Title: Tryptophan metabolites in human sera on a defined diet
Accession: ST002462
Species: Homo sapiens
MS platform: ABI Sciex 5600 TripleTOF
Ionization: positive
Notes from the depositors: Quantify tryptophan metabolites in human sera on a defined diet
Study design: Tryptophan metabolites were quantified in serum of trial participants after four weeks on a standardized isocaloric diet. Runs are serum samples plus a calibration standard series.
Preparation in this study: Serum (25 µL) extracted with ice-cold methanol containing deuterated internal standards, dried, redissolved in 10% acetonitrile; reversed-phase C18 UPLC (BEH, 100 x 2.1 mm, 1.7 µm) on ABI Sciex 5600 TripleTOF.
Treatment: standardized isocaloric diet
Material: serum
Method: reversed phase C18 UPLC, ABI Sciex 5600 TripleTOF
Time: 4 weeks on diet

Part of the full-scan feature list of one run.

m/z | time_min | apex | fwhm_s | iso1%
261.178 | 18.48 | 4.5e2 | 16 | -
151.127 | 18.48 | 4.5e2 | 11 | -
179.197 | 18.48 | 4.5e2 | 11 | -
149.147 | 18.48 | 4.0e2 | 11 | -
153.142 | 18.48 | 3.9e2 | 11 | -
167.196 | 18.48 | 3.8e2 | 11 | -
155.122 | 18.48 | 3.7e2 | 14 | -
367.344 | 18.48 | 3.6e2 | 16 | -
147.131 | 18.48 | 3.4e2 | 11 | -
135.129 | 18.48 | 3.2e2 | 14 | -
109.110 | 18.48 | 3.2e2 | 14 | -
385.359 | 18.48 | 3.1e2 | 28 | -
139.125 | 18.48 | 2.9e2 | 14 | -
95.093 | 18.48 | 2.8e2 | 14 | -
324.364 | 18.48 | 2.7e2 | 16 | -
129.103 | 18.48 | 2.6e2 | 9 | -
121.112 | 18.48 | 2.5e2 | 11 | -
83.092 | 18.48 | 2.5e2 | 11 | -
125.106 | 18.48 | 2.3e2 | 21 | -
151.163 | 18.48 | 2.2e2 | 11 | -
203.201 | 18.48 | 2.2e2 | 16 | -
461.242 | 18.48 | 2.1e2 | 9 | -
315.211 | 18.48 | 2.1e2 | 16 | -
183.193 | 18.48 | 2.1e2 | 12 | -
137.145 | 18.48 | 2.0e2 | 11 | -
335.260 | 18.48 | 1.8e2 | 12 | -
81.076 | 18.48 | 1.8e2 | 11 | -
91.061 | 18.48 | 1.8e2 | 21 | -
137.109 | 18.48 | 1.8e2 | 11 | -
455.374 | 18.48 | 1.7e2 | 30 | -
115.086 | 18.48 | 1.6e2 | 14 | -
373.318 | 18.48 | 1.6e2 | 39 | -
267.151 | 18.48 | 1.6e2 | 51 | -
167.051 | 18.48 | 1.5e2 | 18 | -
219.235 | 18.48 | 1.5e2 | 16 | -
433.379 | 18.48 | 1.4e2 | 21 | -
271.147 | 18.48 | 1.4e2 | 60 | -
463.398 | 18.48 | 1.3e2 | 18 | -
297.277 | 18.48 | 1.3e2 | 23 | -
351.220 | 18.48 | 1.3e2 | 60 | -
367.218 | 18.48 | 1.3e2 | 21 | -
326.418 | 18.48 | 1.3e2 | 18 | -
479.398 | 18.48 | 1.3e2 | 39 | -
412.004 | 18.48 | 1.3e2 | 14 | -
403.369 | 18.48 | 1.2e2 | 23 | -
191.198 | 18.48 | 1.1e2 | 18 | -
141.104 | 18.48 | 9.9e1 | 16 | -
363.121 | 18.48 | 9.5e1 | 39 | -
123.092 | 18.48 | 9.4e1 | 57 | -
205.217 | 18.48 | 9.4e1 | 12 | -
355.215 | 18.48 | 8.9e1 | 21 | -
369.396 | 18.52 | 8.6e2 | 16 | 34
447.407 | 18.52 | 4.5e2 | 14 | -
494.422 | 18.52 | 4.3e2 | 14 | -
491.433 | 18.52 | 3.8e2 | 14 | -
387.230 | 18.52 | 3.3e2 | 14 | -
251.154 | 18.52 | 2.5e2 | 32 | -
133.114 | 18.52 | 2.3e2 | 18 | -
469.390 | 18.52 | 2.2e2 | 12 | -
184.092 | 18.52 | 2.1e2 | 34 | -
496.475 | 18.52 | 2.0e2 | 14 | -
420.371 | 18.52 | 2.0e2 | 41 | -
437.407 | 18.52 | 1.9e2 | 14 | -
327.119 | 18.52 | 1.9e2 | 34 | -
380.208 | 18.52 | 1.9e2 | 9 | -
249.213 | 18.52 | 1.8e2 | 37 | -
433.418 | 18.52 | 1.8e2 | 14 | -
307.188 | 18.52 | 1.8e2 | 25 | -
365.240 | 18.52 | 1.7e2 | 18 | -
301.112 | 18.52 | 1.6e2 | 23 | -
296.332 | 18.52 | 1.6e2 | 16 | -
459.240 | 18.52 | 1.4e2 | 23 | -
242.146 | 18.52 | 1.4e2 | 25 | -
291.190 | 18.52 | 1.3e2 | 41 | -
217.219 | 18.52 | 1.2e2 | 11 | -
293.241 | 18.52 | 1.2e2 | 30 | -
384.350 | 18.52 | 1.1e2 | 18 | -
405.202 | 18.52 | 1.0e2 | 14 | -
255.150 | 18.52 | 1.0e2 | 28 | -
283.149 | 18.52 | 9.8e1 | 23 | -
345.282 | 18.52 | 7.7e1 | 14 | -
329.310 | 18.55 | 2.3e2 | 41 | -
275.194 | 18.55 | 1.7e2 | 60 | -
295.186 | 18.55 | 1.7e2 | 53 | -
237.137 | 18.55 | 1.6e2 | 71 | -
222.172 | 18.55 | 1.1e2 | 55 | -
221.138 | 18.55 | 1.1e2 | 28 | -
375.273 | 18.59 | 5.1e2 | 11 | -
342.320 | 18.59 | 2.0e2 | 55 | -
405.324 | 18.59 | 1.0e2 | 14 | -
214.203 | 18.59 | 9.0e1 | 25 | -
156.136 | 18.59 | 8.7e1 | 23 | -
421.384 | 18.63 | 2.4e2 | 18 | -
467.432 | 18.63 | 1.8e2 | 16 | -
171.097 | 18.63 | 8.9e1 | 21 | -
169.104 | 18.67 | 9.2e1 | 23 | -
148.101 | 18.67 | 7.9e1 | 21 | -
223.157 | 18.67 | 7.8e1 | 16 | -
495.470 | 18.71 | 3.2e2 | 34 | -
369.343 | 18.71 | 2.9e2 | 9 | -
